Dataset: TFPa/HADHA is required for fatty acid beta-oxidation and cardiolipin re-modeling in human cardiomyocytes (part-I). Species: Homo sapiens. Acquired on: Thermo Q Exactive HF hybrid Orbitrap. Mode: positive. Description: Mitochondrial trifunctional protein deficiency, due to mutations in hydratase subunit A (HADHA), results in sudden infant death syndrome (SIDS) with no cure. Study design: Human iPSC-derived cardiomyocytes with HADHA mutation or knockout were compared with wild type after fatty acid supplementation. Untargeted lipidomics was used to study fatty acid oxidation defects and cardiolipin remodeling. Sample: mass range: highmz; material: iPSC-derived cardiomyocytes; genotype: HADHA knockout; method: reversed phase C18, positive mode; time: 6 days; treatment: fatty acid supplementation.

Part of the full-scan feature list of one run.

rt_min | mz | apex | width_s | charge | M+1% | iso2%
4.48 | 1612.140 | 3.6e5 | 2 | 1 | 95 | 45
4.48 | 1512.103 | 2.7e5 | 3 | 1 | 89 | 39
4.48 | 1582.087 | 2.6e5 | 2 | 1 | 99 | -
4.48 | 1634.119 | 1.6e5 | 2 | 1 | 109 | 53
4.48 | 1534.084 | 1.5e5 | 3 | 1 | 88 | -
4.48 | 1510.085 | 1.2e5 | 3 | - | - | -
4.48 | 1685.068 | 9.4e4 | 2 | 1 | 84 | 68
4.48 | 1602.086 | 9.2e4 | 3 | - | - | -
4.48 | 1639.078 | 8.7e4 | 3 | 1 | 92 | 59
4.48 | 1649.074 | 8.6e4 | 3 | 1 | 70 | 55
4.48 | 1661.060 | 7.9e4 | 3 | 1 | 114 | -
4.48 | 1689.080 | 7.9e4 | 2 | 1 | 79 | 31
4.48 | 1616.049 | 7.0e4 | 3 | 1 | 115 | -
4.48 | 1566.051 | 6.5e4 | 3 | 1 | 94 | 75
4.48 | 1638.055 | 6.5e4 | 2 | - | - | -
4.48 | 1659.039 | 6.0e4 | 3 | 1 | 79 | -
4.48 | 1205.319 | 5.7e4 | 2 | 2 | 95 | -
4.48 | 1235.801 | 5.5e4 | 2 | - | - | -
4.48 | 1239.776 | 5.3e4 | 3 | 2 | 94 | -
4.48 | 1679.027 | 5.2e4 | 3 | - | - | -
4.48 | 1544.069 | 5.1e4 | 3 | - | - | -
4.48 | 1645.046 | 5.0e4 | 3 | 1 | 85 | -
4.48 | 1622.059 | 5.0e4 | 3 | 1 | 149 | -
4.48 | 1243.795 | 4.7e4 | 3 | 2 | 79 | -
4.48 | 1719.965 | 4.7e4 | 1 | - | - | -
4.48 | 1590.033 | 4.6e4 | 3 | - | - | -
4.48 | 1698.021 | 4.5e4 | 3 | - | - | -
4.48 | 1342.404 | 4.5e4 | 3 | - | - | -
4.48 | 1709.046 | 4.5e4 | 2 | 1 | 98 | -
4.48 | 1227.269 | 4.4e4 | 3 | - | - | -
4.48 | 1727.015 | 4.4e4 | 2 | 1 | 93 | -
4.48 | 1734.968 | 4.4e4 | 3 | - | - | -
4.48 | 1761.992 | 4.3e4 | 3 | - | - | -
4.48 | 1744.974 | 4.3e4 | 3 | 1 | 98 | 89
4.48 | 1730.987 | 4.3e4 | 3 | 1 | 82 | 73
4.48 | 1251.276 | 4.2e4 | 2 | 2 | 77 | -
4.48 | 1252.784 | 4.1e4 | 3 | 2 | 132 | -
4.48 | 1779.967 | 4.1e4 | 1 | - | - | -
4.48 | 1985.833 | 3.9e4 | 2 | - | - | -
4.48 | 1256.792 | 3.9e4 | 2 | 2 | 77 | -
